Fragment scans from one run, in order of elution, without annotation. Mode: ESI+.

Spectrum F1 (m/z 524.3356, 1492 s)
Strong, > 25 %: 521.338, 522.329, 491.310, 498.489, 499.286, 507.503, 158.088, 181.039, 432.395, 375.197

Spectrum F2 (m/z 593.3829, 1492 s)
Strong, > 25 %: 593.382
Medium, 5–25 %: 557.335, 209.098, 206.130, 458.390, 579.987, 543.797, 351.171, 195.118, 271.200

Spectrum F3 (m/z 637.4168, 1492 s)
Strong, > 25 %: 637.417, 601.385, 289.168, 512.835
Medium, 5–25 %: 217.130, 176.123, 221.145, 555.329, 486.826, 607.374

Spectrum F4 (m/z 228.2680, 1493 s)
Strong, > 25 %: 228.267, 164.923, 226.245, 162.024, 185.101, 166.987
Medium, 5–25 %: 200.947, 183.902, 200.101, 184.982

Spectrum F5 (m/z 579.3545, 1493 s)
Strong, > 25 %: 579.355, 577.357, 512.830, 502.271, 507.781, 164.922, 263.181
Medium, 5–25 %: 430.185, 553.221, 399.218

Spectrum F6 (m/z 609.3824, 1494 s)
Strong, > 25 %: 607.378, 151.088, 251.148, 472.295, 607.686, 261.147, 431.366, 607.529, 397.202, 587.880

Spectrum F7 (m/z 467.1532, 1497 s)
Strong, > 25 %: 291.127, 467.147, 449.236, 320.190, 205.126, 439.970, 300.206, 145.090, 464.866, 420.226

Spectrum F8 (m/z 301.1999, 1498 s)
Strong, > 25 %: 301.198, 256.265, 251.129
Medium, 5–25 %: 132.124, 212.919, 253.951, 271.924, 158.926, 192.086, 124.168

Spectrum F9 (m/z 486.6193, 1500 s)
Strong, > 25 %: 428.863, 392.827, 484.560, 484.972, 145.105, 335.192, 325.672, 471.220, 132.156, 414.478

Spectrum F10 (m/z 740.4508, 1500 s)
Strong, > 25 %: 740.455, 268.156, 651.400, 252.129, 501.131, 672.353, 307.216, 202.053, 510.334
Medium, 5–25 %: 209.147

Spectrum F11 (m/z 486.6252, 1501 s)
Strong, > 25 %: 428.850, 464.860, 484.223, 484.306, 475.858, 145.069, 131.084, 464.918, 173.096, 411.838

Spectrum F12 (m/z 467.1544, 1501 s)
Strong, > 25 %: 291.116, 444.192, 232.148, 101.075, 428.855, 273.162, 390.215, 225.131, 205.147, 209.141

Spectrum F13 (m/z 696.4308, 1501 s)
Strong, > 25 %: 696.425, 490.324, 653.050, 606.320, 184.077, 414.859, 175.092, 429.295, 537.849, 131.102

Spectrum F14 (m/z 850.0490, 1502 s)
Strong, > 25 %: 807.990, 735.994, 850.044, 177.119, 387.145, 499.770, 215.142, 524.122, 808.155
Medium, 5–25 %: 147.119

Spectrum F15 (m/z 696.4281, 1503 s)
Strong, > 25 %: 696.430, 164.091, 351.234, 293.696, 425.288, 488.319
Medium, 5–25 %: 362.817, 581.774, 590.081, 676.862

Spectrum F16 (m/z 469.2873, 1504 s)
Strong, > 25 %: 469.290
Medium, 5–25 %: 390.179, 291.118, 197.104, 176.123, 432.436, 467.164, 449.025, 204.022, 449.767

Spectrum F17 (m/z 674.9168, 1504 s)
Strong, > 25 %: 184.134, 628.149, 221.127, 526.455, 541.785, 265.202, 461.797, 583.775, 626.242, 673.266

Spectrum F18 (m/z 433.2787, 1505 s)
Strong, > 25 %: 433.275, 271.113, 262.051, 392.887
Medium, 5–25 %: 264.254, 387.251, 215.136, 193.989, 195.950, 387.141

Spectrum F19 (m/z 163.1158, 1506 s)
Strong, > 25 %: 137.062, 128.013, 130.048, 133.979, 137.033, 110.037, 124.974, 133.100, 150.076, 100.020

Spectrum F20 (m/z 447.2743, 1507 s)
Strong, > 25 %: 447.270, 445.275, 278.697, 165.101, 176.127, 205.123, 261.047, 339.256, 444.759, 279.215

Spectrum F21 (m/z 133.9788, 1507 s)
Strong, > 25 %: 107.462, 131.978, 103.952

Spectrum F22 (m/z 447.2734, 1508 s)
Strong, > 25 %: 447.274, 445.277
Medium, 5–25 %: 384.910, 94.062, 350.865, 305.122, 429.233, 394.812, 433.893, 176.125

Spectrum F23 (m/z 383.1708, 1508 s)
Strong, > 25 %: 383.166, 295.987, 370.451, 360.382, 381.212, 361.209, 375.851, 203.911, 290.905, 381.242

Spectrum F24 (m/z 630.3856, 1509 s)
Strong, > 25 %: 630.383, 618.404, 253.150, 117.091, 221.150, 523.817, 467.523, 609.025, 557.115, 598.029

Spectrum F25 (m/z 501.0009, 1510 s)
Strong, > 25 %: 499.291, 498.285, 477.271, 488.781, 420.981, 433.512, 103.042, 173.101, 239.790, 413.301

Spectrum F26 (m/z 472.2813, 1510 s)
Strong, > 25 %: 469.790, 469.280, 470.292, 472.279, 424.448, 154.112, 430.962, 302.363, 369.376, 372.179

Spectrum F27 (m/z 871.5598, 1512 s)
Strong, > 25 %: 871.552, 650.877, 451.776, 637.769, 692.026, 657.264, 521.771, 666.724, 733.676, 841.244

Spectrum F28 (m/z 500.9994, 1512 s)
Strong, > 25 %: 133.086, 499.291, 480.991, 499.055, 477.776, 151.088, 268.867, 418.850, 242.083, 474.242

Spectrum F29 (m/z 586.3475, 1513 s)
Strong, > 25 %: 586.342, 390.859, 180.111, 507.481, 504.105, 173.132, 176.117, 259.181, 197.774, 216.251

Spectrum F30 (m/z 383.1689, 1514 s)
Strong, > 25 %: 383.169, 329.895
Medium, 5–25 %: 191.059, 230.144, 290.905, 286.092, 309.011, 194.194, 251.123, 317.127

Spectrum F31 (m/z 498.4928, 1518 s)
Strong, > 25 %: 477.263, 210.123, 169.896, 460.175, 468.298, 312.952, 461.810, 259.088, 458.462, 483.746

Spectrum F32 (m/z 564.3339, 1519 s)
Strong, > 25 %: 564.332, 543.810, 560.664, 370.914, 523.726, 400.232, 529.320, 256.171, 305.678, 450.307

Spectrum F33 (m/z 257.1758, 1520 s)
Strong, > 25 %: 257.173, 107.087, 245.072, 194.904, 252.948, 240.206, 236.955, 197.945, 213.085, 184.993

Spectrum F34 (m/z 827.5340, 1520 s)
Strong, > 25 %: 827.525, 271.698
Medium, 5–25 %: 320.162, 698.323, 616.749, 624.730, 775.220, 706.237, 713.793, 789.016

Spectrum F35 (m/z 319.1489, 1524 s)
Strong, > 25 %: 269.886, 301.064, 283.130, 306.889, 170.955, 249.091, 238.121, 225.148, 280.919, 216.980

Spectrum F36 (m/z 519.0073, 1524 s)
Strong, > 25 %: 498.497, 485.050, 517.036, 216.143, 485.313, 516.958, 498.989, 507.499, 507.978, 239.159

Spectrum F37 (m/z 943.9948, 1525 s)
Strong, > 25 %: 943.997
Medium, 5–25 %: 818.373, 217.121, 576.300, 345.027, 437.716, 888.431, 231.119, 298.170, 435.219

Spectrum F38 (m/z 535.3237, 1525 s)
Strong, > 25 %: 535.327, 427.221, 464.879, 491.276, 464.017, 517.311, 151.089, 184.074, 404.343, 173.085

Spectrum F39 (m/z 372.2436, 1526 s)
Strong, > 25 %: 372.248
Medium, 5–25 %: 336.882, 356.211, 333.393, 369.866, 180.942, 235.887, 178.060, 183.008, 209.042

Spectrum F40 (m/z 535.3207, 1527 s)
Strong, > 25 %: 535.325, 493.005, 519.621, 134.091, 177.124, 447.951, 504.127, 367.239, 437.841, 245.916

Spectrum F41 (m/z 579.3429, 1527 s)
Strong, > 25 %: 579.350, 246.113, 266.158, 561.659, 469.177, 230.126, 285.151, 552.610, 577.326, 525.029

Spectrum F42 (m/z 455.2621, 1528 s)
Strong, > 25 %: 433.238, 453.277, 370.715, 337.300, 449.286, 252.180, 165.105, 247.922, 235.148, 139.007

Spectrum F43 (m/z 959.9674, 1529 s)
Strong, > 25 %: 959.968
Medium, 5–25 %: 623.890, 380.298, 796.378, 699.689, 628.857, 469.245, 371.136, 859.288, 824.482

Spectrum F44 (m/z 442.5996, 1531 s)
Strong, > 25 %: 440.923, 440.274, 284.134, 184.123, 223.148, 239.796, 213.982, 375.142, 303.845, 189.099

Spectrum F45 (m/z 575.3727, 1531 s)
Strong, > 25 %: 249.173, 238.142, 187.114, 294.842, 480.803, 534.824, 161.113, 283.829, 253.121, 133.084

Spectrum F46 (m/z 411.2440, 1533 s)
Strong, > 25 %: 158.092, 150.104, 133.107, 337.216, 392.926, 398.193, 165.102, 172.106, 214.116, 374.172

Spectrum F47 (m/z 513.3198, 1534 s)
Strong, > 25 %: 513.319, 511.317, 205.118, 124.077, 249.159, 347.065, 510.295, 191.125, 369.391, 146.091

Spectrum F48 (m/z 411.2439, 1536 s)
Strong, > 25 %: 336.862, 109.076, 165.083, 388.904, 163.127, 221.130, 121.099, 297.889, 209.129, 279.126

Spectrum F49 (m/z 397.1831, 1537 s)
Strong, > 25 %: 397.180, 337.196, 395.233, 337.221, 353.186, 284.148, 212.925, 188.108, 341.880, 151.101

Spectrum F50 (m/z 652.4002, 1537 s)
Strong, > 25 %: 327.850, 652.399, 650.431, 202.107, 145.090, 570.738, 408.870, 650.335, 173.125, 631.368

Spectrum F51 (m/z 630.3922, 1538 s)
Strong, > 25 %: 630.384
Medium, 5–25 %: 177.108, 248.157, 628.364, 568.783, 346.140, 572.897, 619.409, 332.928, 549.664

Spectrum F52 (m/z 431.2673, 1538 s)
Strong, > 25 %: 431.265, 410.831, 165.089, 369.867, 289.855, 368.853, 293.134, 139.075, 199.063, 371.182

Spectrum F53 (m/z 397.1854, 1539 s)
Strong, > 25 %: 337.208, 397.180, 340.224, 395.662, 376.164, 395.237, 331.384, 346.893, 366.858, 382.896

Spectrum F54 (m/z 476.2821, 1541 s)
Strong, > 25 %: 184.068, 270.908, 462.921, 151.080, 209.126, 455.258, 467.928, 257.166, 442.869, 428.817

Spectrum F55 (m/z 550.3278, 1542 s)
Strong, > 25 %: 184.070, 417.430, 509.530, 536.356, 357.932, 147.104, 281.172, 498.708, 199.093, 280.203

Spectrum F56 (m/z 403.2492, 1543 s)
Strong, > 25 %: 403.249
Medium, 5–25 %: 329.277, 146.105, 158.991, 308.039, 389.229, 249.157, 295.194, 346.913, 401.248

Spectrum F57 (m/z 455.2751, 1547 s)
Strong, > 25 %: 399.778, 222.922, 161.114, 171.095, 219.112, 431.700, 165.096, 180.106, 421.009, 412.234

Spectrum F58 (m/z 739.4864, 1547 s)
Strong, > 25 %: 739.478, 333.214
Medium, 5–25 %: 584.015, 260.164, 246.147, 690.692, 453.417, 235.120, 362.196, 547.828

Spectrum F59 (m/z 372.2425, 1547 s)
Strong, > 25 %: 372.247, 355.885, 330.877, 218.106, 318.999, 190.087
Medium, 5–25 %: 332.391, 345.966, 364.872, 341.883

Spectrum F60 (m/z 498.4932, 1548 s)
Strong, > 25 %: 495.810, 301.185, 189.107, 496.290, 154.083, 193.770, 203.066, 490.157, 166.091, 476.270

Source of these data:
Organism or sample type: Mus musculus
Acquired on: maXis
Run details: material: serum
Data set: Autism MIA mouse model 20140808
